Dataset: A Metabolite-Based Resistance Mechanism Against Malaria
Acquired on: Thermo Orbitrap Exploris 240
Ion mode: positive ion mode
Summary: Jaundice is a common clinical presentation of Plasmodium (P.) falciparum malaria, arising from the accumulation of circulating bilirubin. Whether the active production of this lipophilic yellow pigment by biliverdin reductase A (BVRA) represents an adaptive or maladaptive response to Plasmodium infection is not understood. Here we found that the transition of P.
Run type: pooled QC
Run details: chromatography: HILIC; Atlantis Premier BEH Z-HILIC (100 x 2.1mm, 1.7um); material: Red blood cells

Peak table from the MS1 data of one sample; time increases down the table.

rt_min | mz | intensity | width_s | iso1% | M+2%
0.94 | 636.4221 | 2.2e5 | 5 | - | -
0.94 | 188.1278 | 2.1e5 | 4 | - | -
0.94 | 584.3557 | 1.8e5 | 5 | - | -
0.94 | 230.1019 | 1.7e5 | 3 | - | -
0.94 | 672.4079 | 1.6e5 | 4 | 55 | -
0.94 | 200.0914 | 1.2e5 | 4 | - | -
0.94 | 386.2378 | 1.1e5 | 8 | - | -
0.94 | 738.4463 | 8.4e4 | 5 | - | -
0.95 | 316.2112 | 5.3e5 | 5 | - | -
0.95 | 258.0968 | 4.9e5 | 4 | - | -
0.95 | 594.3756 | 4.5e5 | 4 | - | -
0.95 | 89.0595 | 4.5e5 | 5 | - | -
0.95 | 328.2324 | 3.9e5 | 5 | - | -
0.95 | 170.1172 | 3.8e5 | 5 | - | -
0.95 | 246.1696 | 3.8e5 | 5 | - | -
0.95 | 177.1118 | 3.5e5 | 4 | - | -
0.95 | 133.0857 | 3.5e5 | 4 | - | -
0.95 | 508.3750 | 3.5e5 | 3 | - | -
0.95 | 518.3216 | 3.3e5 | 4 | - | -
0.95 | 260.1852 | 3.2e5 | 5 | - | -
0.95 | 125.1071 | 3.0e5 | 6 | - | -
0.95 | 302.1017 | 2.9e5 | 4 | - | -
0.95 | 650.3946 | 2.5e5 | 4 | 57 | -
0.95 | 139.1227 | 2.4e5 | 4 | - | -
0.95 | 638.4017 | 2.3e5 | 4 | - | -
0.95 | 122.0962 | 2.2e5 | 5 | - | -
0.95 | 270.1543 | 2.1e5 | 3 | - | -
0.95 | 510.3909 | 2.1e5 | 3 | - | -
0.95 | 253.1278 | 2.0e5 | 5 | - | -
0.95 | 562.3422 | 1.8e5 | 4 | - | -
0.95 | 302.1957 | 1.8e5 | 5 | - | -
0.95 | 288.2165 | 1.7e5 | 5 | - | -
0.95 | 202.1798 | 1.7e5 | 10 | - | -
0.95 | 716.4337 | 1.6e5 | 4 | 70 | -
0.95 | 175.0961 | 1.4e5 | 5 | - | -
0.95 | 222.1485 | 1.4e5 | 5 | - | -
0.95 | 694.4211 | 1.3e5 | 5 | 95 | -
0.95 | 326.1974 | 1.2e5 | 5 | - | -
0.95 | 286.1855 | 1.2e5 | 5 | - | -
0.95 | 144.0652 | 7.1e4 | 18 | - | -
0.97 | 194.1172 | 5.8e5 | 8 | - | -
0.97 | 186.9806 | 3.3e5 | 9 | - | -
0.97 | 185.9830 | 2.6e5 | 6 | - | -
0.97 | 100.1118 | 2.4e5 | 12 | - | -
0.97 | 181.9879 | 1.9e5 | 6 | - | -
0.97 | 182.9848 | 1.7e5 | 6 | - | -
0.97 | 243.2790 | 1.6e5 | 3 | - | -
0.97 | 118.1224 | 8.9e4 | 10 | - | -
0.98 | 97.0758 | 2.2e5 | 13 | - | -
0.98 | 86.0962 | 9.3e4 | 17 | - | -
0.98 | 98.0710 | 7.3e4 | 12 | - | -
1.00 | 890.9411 | 1.2e5 | 6 | - | -
1.01 | 841.6119 | 1.1e5 | 5 | - | -
1.03 | 841.3335 | 3.5e5 | 6 | - | -
1.03 | 797.1059 | 3.1e5 | 5 | - | -
1.03 | 797.0522 | 3.0e5 | 4 | - | -
1.03 | 797.1581 | 2.7e5 | 4 | - | -
1.03 | 890.7049 | 2.6e5 | 4 | - | -
1.03 | 796.8948 | 2.5e5 | 4 | - | -
1.03 | 841.1659 | 2.5e5 | 6 | 103 | -
1.03 | 796.9473 | 2.4e5 | 4 | - | -
1.03 | 797.2118 | 2.2e5 | 7 | - | -
1.03 | 757.2509 | 2.1e5 | 5 | - | -
1.03 | 841.2775 | 2.0e5 | 7 | - | -
1.03 | 757.2013 | 1.8e5 | 4 | - | -
1.03 | 890.8819 | 1.6e5 | 5 | - | -
1.03 | 841.0554 | 1.5e5 | 5 | 239 | -
1.03 | 890.5868 | 1.4e5 | 4 | - | -
1.03 | 757.4508 | 1.4e5 | 6 | - | -
1.03 | 797.2640 | 1.4e5 | 5 | - | -
1.03 | 90.0911 | 1.2e5 | 18 | - | -
1.03 | 328.2131 | 8.7e4 | 7 | - | -
1.03 | 243.1825 | 7.5e4 | 7 | - | -
1.03 | 225.1263 | 7.2e4 | 9 | - | -
1.04 | 168.1227 | 3.7e5 | 7 | - | -
1.04 | 796.9995 | 3.2e5 | 4 | - | -
1.04 | 261.1112 | 2.4e5 | 5 | - | -
1.04 | 189.0520 | 2.4e5 | 17 | - | -
1.04 | 757.3500 | 1.7e5 | 5 | - | -
1.04 | 841.1109 | 1.5e5 | 4 | 180 | -
1.04 | 195.1265 | 1.2e5 | 8 | - | -
1.04 | 757.4003 | 9.8e4 | 5 | - | -
1.06 | 123.0550 | 5.3e5 | 7 | - | -
1.06 | 118.0860 | 2.8e5 | 18 | - | -
1.06 | 97.0394 | 2.3e5 | 8 | - | -
1.06 | 388.3163 | 6.8e4 | 20 | - | -
1.07 | 284.1870 | 4.2e5 | 11 | - | -
1.07 | 283.1905 | 1.1e5 | 12 | - | -
1.09 | 196.1540 | 3.5e5 | 14 | 10 | -
1.20 | 115.1227 | 1.7e5 | 20 | - | -
1.20 | 139.1227 | 1.6e5 | 18 | - | -
1.21 | 113.1071 | 2.6e5 | 24 | - | -
1.23 | 123.0550 | 6.1e5 | 14 | - | -
1.23 | 88.0754 | 2.9e5 | 6 | - | -
1.23 | 375.3211 | 2.6e5 | 19 | 25 | -
1.24 | 80.0243 | 5.7e5 | 3 | - | -
1.24 | 175.0863 | 2.1e5 | 18 | - | -
1.24 | 112.0948 | 7.1e4 | 22 | - | -
1.27 | 343.3313 | 8.8e4 | 26 | 28 | -
1.32 | 310.2218 | 1.0e5 | 7 | - | -
